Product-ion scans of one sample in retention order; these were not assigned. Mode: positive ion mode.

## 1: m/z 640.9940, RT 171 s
very strong (> 50 %) at m/z 640.995.
strong (15–50 %) at m/z 248.982; 367.403; 517.999; 582.019; 602.031; 637.984.
medium (4–15 %) at m/z 86.123; 136.926; 183.151; 191.960; 270.977; 274.981; 308.939; 337.107; 389.412; 547.729; 555.677; 577.824; 579.756; 636.297; 637.546.

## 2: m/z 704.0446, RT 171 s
very strong (> 50 %) at m/z 644.014.
strong (15–50 %) at m/z 602.010.
medium (4–15 %) at m/z 84.963; 145.016; 146.994; 209.109; 274.097; 284.975; 294.141; 310.905; 312.979; 344.159; 454.048; 481.972; 505.001; 512.033; 549.771; 553.186; 622.039; 643.788; 657.065; 702.289.

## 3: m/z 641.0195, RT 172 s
very strong (> 50 %) at m/z 602.028; 603.023.
strong (15–50 %) at m/z 102.056; 129.117; 219.025; 247.941; 263.141; 313.023; 334.088; 347.303; 381.999; 386.118; 437.688; 517.163; 517.666; 518.015; 540.011; 542.017; 581.283; 582.023; 622.026; 637.937.

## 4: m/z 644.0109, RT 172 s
very strong (> 50 %) at m/z 644.012.
strong (15–50 %) at m/z 641.007.
medium (4–15 %) at m/z 602.012; 622.037.
weak (≤ 4 %) at m/z 183.955; 246.925; 257.147; 260.966; 268.936; 300.997; 308.942; 332.929; 339.138; 379.054; 428.978; 455.991; 480.001; 541.991; 577.082; 600.296; 624.265; 641.496.

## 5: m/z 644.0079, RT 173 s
very strong (> 50 %) at m/z 644.012.
strong (15–50 %) at m/z 641.002.
medium (4–15 %) at m/z 602.025; 641.513.
weak (≤ 4 %) at m/z 213.106; 224.931; 232.010; 267.941; 268.964; 275.004; 372.947; 382.446; 491.474; 517.478; 542.655; 561.999; 592.616; 603.006; 617.967; 622.008; 640.926; 641.472.

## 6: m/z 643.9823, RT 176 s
very strong (> 50 %) at m/z 602.032; 640.996.
strong (15–50 %) at m/z 501.107; 540.006; 582.033; 640.945; 641.503.
medium (4–15 %) at m/z 86.097; 212.021; 229.077; 244.125; 337.213; 353.976; 429.744; 460.858; 498.534; 518.006; 538.287; 541.021; 559.918; 632.090; 638.805.

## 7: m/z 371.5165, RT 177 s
very strong (> 50 %) at m/z 120.976; 243.931; 274.938; 339.004; 349.006; 358.000.
strong (15–50 %) at m/z 138.094; 144.977; 145.106; 275.933; 278.921; 293.940; 319.229; 319.980; 327.918; 337.998; 348.743; 351.965; 354.360; 354.845; 360.013; 369.357.

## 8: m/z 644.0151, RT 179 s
very strong (> 50 %) at m/z 644.009.
medium (4–15 %) at m/z 602.029; 641.002; 641.508.
weak (≤ 4 %) at m/z 189.122; 211.041; 246.094; 264.901; 336.921; 393.978; 487.051; 496.285; 518.007; 521.082; 524.781; 551.011; 562.000; 603.027; 609.315; 617.979; 623.860; 640.853.

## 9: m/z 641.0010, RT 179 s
very strong (> 50 %) at m/z 602.019; 641.001.
strong (15–50 %) at m/z 212.922; 311.956; 448.426; 488.906; 639.344.
medium (4–15 %) at m/z 106.039; 226.948; 263.954; 319.201; 335.998; 337.113; 437.972; 441.829; 455.981; 499.983; 517.983; 583.014; 594.744; 622.038; 638.181.

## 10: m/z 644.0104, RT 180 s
very strong (> 50 %) at m/z 644.007.
strong (15–50 %) at m/z 602.019; 641.000.
medium (4–15 %) at m/z 637.993; 641.490; 641.967.
weak (≤ 4 %) at m/z 86.095; 120.908; 149.057; 212.994; 285.954; 286.934; 350.075; 356.949; 389.097; 417.198; 430.467; 437.989; 458.246; 468.499; 519.008; 603.023.

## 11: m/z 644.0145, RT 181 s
very strong (> 50 %) at m/z 644.008.
strong (15–50 %) at m/z 602.025; 641.001.
medium (4–15 %) at m/z 159.077; 195.020; 257.022; 294.942; 304.160; 318.996; 449.374; 455.989; 519.651; 567.941; 581.998; 603.022; 641.501.
weak (≤ 4 %) at m/z 136.063; 200.925; 214.919; 295.045; 333.968; 397.001.

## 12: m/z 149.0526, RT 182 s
very strong (> 50 %) at m/z 105.033; 134.995.
strong (15–50 %) at m/z 95.089; 106.032; 112.077; 122.019; 126.035.

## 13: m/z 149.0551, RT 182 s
very strong (> 50 %) at m/z 78.997; 105.032; 109.099; 110.012; 131.039; 132.991.
strong (15–50 %) at m/z 132.001; 137.003.

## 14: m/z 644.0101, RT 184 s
very strong (> 50 %) at m/z 644.009.
strong (15–50 %) at m/z 602.023; 641.000.
medium (4–15 %) at m/z 295.971; 603.019; 641.499; 641.538.
weak (≤ 4 %) at m/z 84.048; 241.090; 242.934; 319.003; 321.009; 329.955; 337.102; 390.211; 527.577; 540.004; 561.516; 562.006; 582.029; 594.899; 640.933.

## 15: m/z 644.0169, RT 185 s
very strong (> 50 %) at m/z 644.011.
strong (15–50 %) at m/z 641.005.
medium (4–15 %) at m/z 289.172; 602.030; 641.496.
weak (≤ 4 %) at m/z 146.055; 209.100; 211.156; 214.920; 247.025; 437.194; 496.658; 502.233; 540.046; 548.097; 559.006; 562.178; 615.938; 619.043; 622.027; 640.942; 642.264.

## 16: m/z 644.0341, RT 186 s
very strong (> 50 %) at m/z 641.005.
strong (15–50 %) at m/z 332.056; 582.025; 602.038; 641.507; 642.005.
medium (4–15 %) at m/z 90.054; 125.996; 186.962; 215.128; 226.178; 242.987; 274.930; 364.902; 367.828; 456.007; 491.774; 506.224; 562.877; 603.045; 622.033; 642.329.

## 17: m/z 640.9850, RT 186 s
very strong (> 50 %) at m/z 602.022.
strong (15–50 %) at m/z 120.996; 164.116; 173.099; 254.921; 285.937; 325.129; 349.153; 355.222; 379.022; 399.084; 440.958; 452.960; 510.731; 517.151; 528.984; 580.672; 599.940; 603.048; 617.970; 620.612; 623.047.

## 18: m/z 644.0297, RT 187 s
very strong (> 50 %) at m/z 602.020; 641.010.
strong (15–50 %) at m/z 622.033; 641.504.
medium (4–15 %) at m/z 84.046; 166.066; 239.956; 272.082; 286.027; 288.939; 310.074; 322.009; 323.123; 356.874; 400.932; 415.341; 415.964; 455.981; 497.976; 603.036; 604.688; 642.009.

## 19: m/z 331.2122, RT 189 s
very strong (> 50 %) at m/z 149.060; 331.210.
strong (15–50 %) at m/z 329.194.
medium (4–15 %) at m/z 100.037; 129.107; 133.063; 133.979; 136.930; 150.062; 150.941; 151.103; 156.080; 173.999; 209.029; 222.016; 227.085; 231.016; 277.000; 281.035; 284.940; 300.935; 302.936.

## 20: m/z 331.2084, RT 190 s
very strong (> 50 %) at m/z 149.060; 331.208.
medium (4–15 %) at m/z 80.950; 220.028; 246.078; 247.087; 275.119; 276.099; 279.053; 296.919; 302.925; 311.007; 315.121; 321.162; 329.173; 329.204.
weak (≤ 4 %) at m/z 85.100; 137.974; 168.042; 174.088; 215.023; 263.066.

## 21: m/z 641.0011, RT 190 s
very strong (> 50 %) at m/z 602.021; 641.005.
strong (15–50 %) at m/z 562.000.
medium (4–15 %) at m/z 101.080; 110.072; 211.985; 285.990; 309.959; 342.895; 351.936; 373.971; 382.794; 431.154; 457.979; 485.594; 518.003; 538.175; 603.556; 608.270; 610.575; 634.286; 637.810.

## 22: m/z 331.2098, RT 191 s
very strong (> 50 %) at m/z 149.057; 331.209.
medium (4–15 %) at m/z 80.947; 84.082; 86.094; 95.049; 121.026; 122.043; 149.032; 189.135; 209.034; 219.895; 221.078; 264.064; 270.284; 272.873; 309.030; 309.144; 311.148; 324.089; 324.961; 329.195.

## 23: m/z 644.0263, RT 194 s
very strong (> 50 %) at m/z 602.022; 641.010.
strong (15–50 %) at m/z 170.969; 261.105; 290.930; 519.568; 641.509; 641.990.
medium (4–15 %) at m/z 177.125; 246.022; 273.133; 279.140; 290.006; 313.178; 341.053; 432.158; 492.472; 498.568; 536.342; 567.197; 579.900; 640.082.

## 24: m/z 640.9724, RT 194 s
very strong (> 50 %) at m/z 602.017.
strong (15–50 %) at m/z 137.054; 305.973; 307.111; 309.953; 328.057; 362.970; 414.961; 466.437; 500.177; 527.244; 540.000; 542.015; 547.944; 570.459; 597.314; 598.984; 603.022; 611.996; 625.205; 627.033; 636.064.

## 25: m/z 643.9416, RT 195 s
very strong (> 50 %) at m/z 602.015.
strong (15–50 %) at m/z 82.017; 200.120; 201.006; 235.146; 241.958; 305.892; 306.887; 310.865; 337.101; 379.029; 389.276; 470.831; 542.017; 562.007; 601.929; 640.524; 640.994; 641.308; 641.509; 642.355; 643.945.

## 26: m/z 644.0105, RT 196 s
very strong (> 50 %) at m/z 644.012.
medium (4–15 %) at m/z 536.213; 582.009; 602.026; 603.019; 641.006.
weak (≤ 4 %) at m/z 137.029; 178.983; 243.160; 245.936; 287.949; 290.922; 331.049; 378.770; 541.923; 544.010; 580.513; 583.031; 623.550; 623.977; 637.240; 641.494.

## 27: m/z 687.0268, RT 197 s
very strong (> 50 %) at m/z 622.031.
strong (15–50 %) at m/z 82.982; 130.105; 179.006; 287.947; 319.004; 331.944; 333.089; 333.963; 351.035; 377.016; 384.205; 410.992; 446.328; 474.995; 481.302; 540.006; 540.251; 599.711; 640.997; 645.033; 684.088.

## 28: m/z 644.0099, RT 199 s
very strong (> 50 %) at m/z 644.009.
medium (4–15 %) at m/z 601.979; 602.028; 641.005; 641.511.
weak (≤ 4 %) at m/z 140.068; 258.124; 266.978; 295.021; 328.002; 372.985; 416.023; 484.232; 517.998; 540.004; 590.779; 598.731; 603.037; 622.036; 637.981; 638.772; 640.948.

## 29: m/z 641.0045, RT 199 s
very strong (> 50 %) at m/z 602.030; 640.999.
strong (15–50 %) at m/z 157.970; 237.028; 247.930; 271.953; 288.120; 334.857; 342.856; 366.433; 433.858; 476.870; 487.309; 518.951; 520.011; 540.987; 547.052; 566.158; 574.003; 593.995; 603.029; 622.043.

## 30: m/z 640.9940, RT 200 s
very strong (> 50 %) at m/z 602.022; 641.001.
strong (15–50 %) at m/z 136.066; 238.132; 247.928; 289.994; 309.952; 382.941; 582.016; 616.293.
medium (4–15 %) at m/z 129.104; 302.985; 346.158; 400.856; 418.124; 475.320; 518.223; 556.162; 583.033; 607.016; 629.654; 637.281.

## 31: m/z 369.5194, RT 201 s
very strong (> 50 %) at m/z 120.970; 176.787; 215.964; 229.918; 235.132; 247.931; 277.029; 279.924; 285.949; 297.986; 307.996; 339.001; 348.744.
strong (15–50 %) at m/z 129.992; 136.094; 165.942; 224.018; 309.953; 315.033; 351.254; 355.955; 359.657.

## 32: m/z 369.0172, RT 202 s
very strong (> 50 %) at m/z 84.081; 247.930; 339.217; 347.185; 360.015.
strong (15–50 %) at m/z 97.030; 120.082; 149.126; 219.082; 232.921; 233.009; 270.992; 297.993; 314.935; 328.116; 329.667; 329.966; 339.003; 348.006; 349.000; 351.207; 361.011.

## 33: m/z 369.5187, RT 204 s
very strong (> 50 %) at m/z 212.912; 247.932; 250.091; 260.957; 311.944; 318.007; 327.956; 329.002; 349.006; 360.015.
strong (15–50 %) at m/z 118.982; 226.153; 261.046; 271.943; 272.022; 318.997; 328.025; 337.684; 340.204; 348.011; 348.739; 350.002.

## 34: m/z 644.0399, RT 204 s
very strong (> 50 %) at m/z 602.028; 641.005.
strong (15–50 %) at m/z 581.189; 582.032; 617.687; 641.505; 641.560.
medium (4–15 %) at m/z 172.955; 257.043; 389.191; 406.926; 433.483; 453.931; 455.986; 497.212; 507.843; 520.975; 565.164; 568.927; 594.443; 603.024; 623.617.

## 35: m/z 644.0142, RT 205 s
very strong (> 50 %) at m/z 644.010.
strong (15–50 %) at m/z 641.001.
medium (4–15 %) at m/z 602.020; 641.508.
weak (≤ 4 %) at m/z 77.062; 268.092; 298.738; 324.171; 378.831; 411.661; 475.959; 501.581; 518.562; 528.193; 563.449; 574.328; 582.006; 597.001; 601.963; 640.864; 641.182; 641.994.

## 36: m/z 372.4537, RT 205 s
very strong (> 50 %) at m/z 182.965; 247.937; 254.919; 267.065; 338.003; 349.006; 358.012; 360.003.
strong (15–50 %) at m/z 84.064; 229.918; 246.921; 264.940; 269.932; 285.176; 298.103; 318.374; 327.055; 328.989; 337.212; 349.977; 352.010; 353.963.

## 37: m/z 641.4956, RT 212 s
very strong (> 50 %) at m/z 602.029.
strong (15–50 %) at m/z 113.073; 120.079; 169.101; 171.073; 188.971; 199.105; 212.914; 349.209; 490.978; 538.014; 539.695; 563.231; 569.485; 581.997; 583.039; 606.811; 621.211; 628.567; 634.108; 637.981; 639.815.

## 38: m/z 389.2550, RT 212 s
very strong (> 50 %) at m/z 389.253.
strong (15–50 %) at m/z 267.952; 360.009; 387.261.
medium (4–15 %) at m/z 113.984; 120.985; 190.895; 197.011; 199.068; 209.069; 229.920; 263.947; 290.974; 294.084; 298.044; 305.902; 307.024; 323.974; 325.982; 330.937; 340.820; 385.191.

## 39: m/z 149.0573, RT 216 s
very strong (> 50 %) at m/z 149.061.
medium (4–15 %) at m/z 105.033; 122.025; 127.012; 130.085; 132.007; 137.043.

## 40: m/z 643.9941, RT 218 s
very strong (> 50 %) at m/z 641.000.
strong (15–50 %) at m/z 602.016; 641.505.
medium (4–15 %) at m/z 99.991; 137.045; 141.107; 240.930; 271.931; 332.981; 371.974; 372.196; 432.140; 440.914; 447.201; 450.948; 468.120; 468.261; 494.855; 621.414; 622.029; 641.150; 642.014.

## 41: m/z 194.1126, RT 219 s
very strong (> 50 %) at m/z 135.040.
strong (15–50 %) at m/z 81.071; 89.058; 121.031; 129.019; 164.984; 170.960; 186.993.

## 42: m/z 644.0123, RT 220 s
very strong (> 50 %) at m/z 644.011.
strong (15–50 %) at m/z 641.005.
medium (4–15 %) at m/z 602.024; 603.021; 641.512.
weak (≤ 4 %) at m/z 118.074; 136.075; 173.096; 274.932; 318.089; 331.153; 338.118; 497.518; 539.922; 563.525; 582.024; 582.602; 609.314; 622.018; 637.965; 640.864; 642.008.

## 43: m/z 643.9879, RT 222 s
very strong (> 50 %) at m/z 641.000; 641.507.
strong (15–50 %) at m/z 118.084; 157.065; 302.963; 337.105; 382.411; 393.976; 500.292; 518.016; 532.112; 572.406; 582.028; 597.272; 602.036; 604.285; 610.156; 637.066; 638.000; 640.513.
medium (4–15 %) at m/z 341.203; 434.206.

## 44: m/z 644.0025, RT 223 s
very strong (> 50 %) at m/z 644.008.
strong (15–50 %) at m/z 641.002.
medium (4–15 %) at m/z 166.053; 602.024; 641.509.
weak (≤ 4 %) at m/z 155.082; 160.092; 293.933; 375.964; 455.987; 475.983; 518.005; 541.575; 544.847; 552.755; 557.107; 569.136; 582.022; 603.027; 618.997; 629.573; 641.101.

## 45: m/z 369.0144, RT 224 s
very strong (> 50 %) at m/z 140.070; 243.937; 247.925; 344.264; 349.007; 367.153.
strong (15–50 %) at m/z 143.120; 161.957; 196.965; 204.978; 227.921; 321.100; 327.216; 332.890; 338.692; 339.006; 339.682; 353.958; 358.005; 360.020; 361.046.

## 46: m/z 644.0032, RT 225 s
very strong (> 50 %) at m/z 644.012.
strong (15–50 %) at m/z 641.006.
medium (4–15 %) at m/z 602.024.
weak (≤ 4 %) at m/z 110.072; 161.071; 214.973; 243.004; 312.047; 331.127; 365.084; 368.384; 446.168; 478.561; 537.984; 559.800; 559.849; 577.657; 603.012; 622.033; 640.072; 641.281; 641.871.

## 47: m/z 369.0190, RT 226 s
very strong (> 50 %) at m/z 129.102; 228.922; 247.935; 297.992; 313.943; 369.020.
strong (15–50 %) at m/z 175.150; 188.920; 188.962; 227.131; 235.124; 254.922; 284.002; 284.964; 287.991; 306.990; 334.942; 338.722; 339.008; 347.998; 348.987; 358.008.

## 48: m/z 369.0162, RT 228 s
very strong (> 50 %) at m/z 229.922; 243.943; 247.130; 247.922; 247.943; 328.990; 338.936; 339.009; 339.221; 339.658; 347.905; 347.972; 349.002; 350.004; 367.132; 367.200.
strong (15–50 %) at m/z 240.081; 287.937; 314.034; 335.205; 348.002; 360.000.

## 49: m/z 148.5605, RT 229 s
very strong (> 50 %) at m/z 105.032; 131.996.
strong (15–50 %) at m/z 122.018; 131.929.

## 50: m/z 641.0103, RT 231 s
very strong (> 50 %) at m/z 641.006.
strong (15–50 %) at m/z 149.060; 479.002; 602.025; 624.006.
medium (4–15 %) at m/z 81.039; 102.057; 120.080; 135.082; 139.090; 152.059; 166.948; 217.087; 228.987; 233.103; 234.166; 242.146; 244.922; 256.091; 336.015; 483.330; 622.021.

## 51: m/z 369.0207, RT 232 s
very strong (> 50 %) at m/z 157.004; 316.953; 331.938; 339.000; 349.010.
strong (15–50 %) at m/z 183.087; 225.926; 245.940; 247.936; 256.103; 278.983; 285.028; 287.970; 289.948; 296.211; 313.921; 319.987; 328.698; 338.673; 339.223; 345.211; 369.016.

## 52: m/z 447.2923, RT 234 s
very strong (> 50 %) at m/z 447.294.
medium (4–15 %) at m/z 89.059; 142.997; 157.084; 209.027; 215.019; 223.948; 232.047; 265.993; 273.069; 273.128; 298.950; 323.254; 337.133; 359.242; 390.372; 407.976; 413.974; 421.485; 441.292; 444.130; 445.134.

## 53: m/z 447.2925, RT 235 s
very strong (> 50 %) at m/z 447.292.
medium (4–15 %) at m/z 86.096; 98.984; 120.081; 129.102; 167.119; 173.012; 187.149; 189.038; 199.937; 201.122; 207.057; 217.936; 273.120; 284.154; 296.952; 384.657; 392.247; 412.008; 425.056; 444.339; 445.114.

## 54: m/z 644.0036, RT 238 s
very strong (> 50 %) at m/z 644.013.
strong (15–50 %) at m/z 641.000.
medium (4–15 %) at m/z 160.988; 180.171; 213.091; 260.043; 304.136; 365.152; 418.497; 527.007; 590.618; 601.670; 602.010; 602.052; 622.037; 641.500; 642.256.
weak (≤ 4 %) at m/z 197.164; 442.928; 517.147; 582.027; 597.685.

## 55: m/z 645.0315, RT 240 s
very strong (> 50 %) at m/z 120.084; 497.827; 498.021; 542.029; 602.027; 603.029; 612.301; 615.286; 622.034.
strong (15–50 %) at m/z 183.950; 317.122; 339.221; 400.233; 429.019; 444.169; 481.202; 558.796; 585.342; 587.007; 619.906; 643.374; 643.500.

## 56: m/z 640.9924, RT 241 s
very strong (> 50 %) at m/z 602.026.
strong (15–50 %) at m/z 102.057; 107.972; 149.057; 186.040; 186.056; 237.111; 290.942; 306.118; 334.938; 439.046; 469.092; 475.661; 510.701; 522.290; 538.956; 540.007; 548.878; 562.010; 570.703; 603.019; 624.672.

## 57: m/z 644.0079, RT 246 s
very strong (> 50 %) at m/z 644.012.
strong (15–50 %) at m/z 641.005.
medium (4–15 %) at m/z 602.017; 641.502.
weak (≤ 4 %) at m/z 102.055; 129.105; 163.068; 183.061; 183.943; 273.951; 299.008; 332.653; 337.151; 347.186; 468.405; 566.500; 588.354; 591.276; 593.021; 636.615; 637.994; 641.337.

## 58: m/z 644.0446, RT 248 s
very strong (> 50 %) at m/z 556.011; 562.024; 568.009; 602.024; 603.038; 641.018; 641.509.
strong (15–50 %) at m/z 187.109; 203.107; 264.935; 276.111; 391.194; 397.958; 505.560; 511.044; 533.452; 575.664; 582.892; 586.981; 599.824; 612.698; 619.856.

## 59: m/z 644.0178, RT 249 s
very strong (> 50 %) at m/z 644.010.
strong (15–50 %) at m/z 641.005.
medium (4–15 %) at m/z 244.928; 301.026; 369.007; 501.995; 533.836; 569.031; 602.021; 622.030; 641.132.
weak (≤ 4 %) at m/z 228.970; 232.985; 309.951; 322.010; 325.152; 363.122; 368.835; 448.519; 593.627; 601.629; 625.364.

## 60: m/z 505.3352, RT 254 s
very strong (> 50 %) at m/z 505.337.
medium (4–15 %) at m/z 138.994; 151.007; 172.074; 227.194; 244.064; 261.052; 288.954; 330.278; 337.197; 344.896; 361.277; 362.280; 375.068; 407.071; 418.478; 419.031; 443.000; 445.936; 461.661; 476.002; 476.251.

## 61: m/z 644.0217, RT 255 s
very strong (> 50 %) at m/z 641.002.
strong (15–50 %) at m/z 159.080; 203.103; 209.012; 283.006; 307.991; 373.988; 457.557; 473.396; 518.007; 518.208; 536.618; 536.969; 538.051; 561.998; 587.803; 588.988; 602.029; 608.484; 617.963; 640.314; 641.502.

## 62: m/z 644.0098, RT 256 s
very strong (> 50 %) at m/z 644.013.
medium (4–15 %) at m/z 120.082; 602.030; 641.001; 641.497.
weak (≤ 4 %) at m/z 86.092; 153.100; 276.954; 285.100; 321.902; 325.912; 496.909; 541.986; 551.173; 553.994; 579.050; 617.962; 622.015; 623.027; 631.050; 631.808; 640.708.

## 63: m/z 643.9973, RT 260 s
very strong (> 50 %) at m/z 644.007.
strong (15–50 %) at m/z 640.995.
medium (4–15 %) at m/z 149.008; 155.025; 195.120; 220.960; 278.073; 280.996; 326.965; 350.412; 397.967; 409.051; 501.344; 509.076; 548.305; 562.353; 580.291; 601.044; 602.017; 602.725; 628.211; 637.980.

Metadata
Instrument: impact
Study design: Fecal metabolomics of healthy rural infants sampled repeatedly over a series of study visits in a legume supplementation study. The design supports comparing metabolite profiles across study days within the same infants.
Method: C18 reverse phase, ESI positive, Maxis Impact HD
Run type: blank
Dataset: Malawi Legume Study
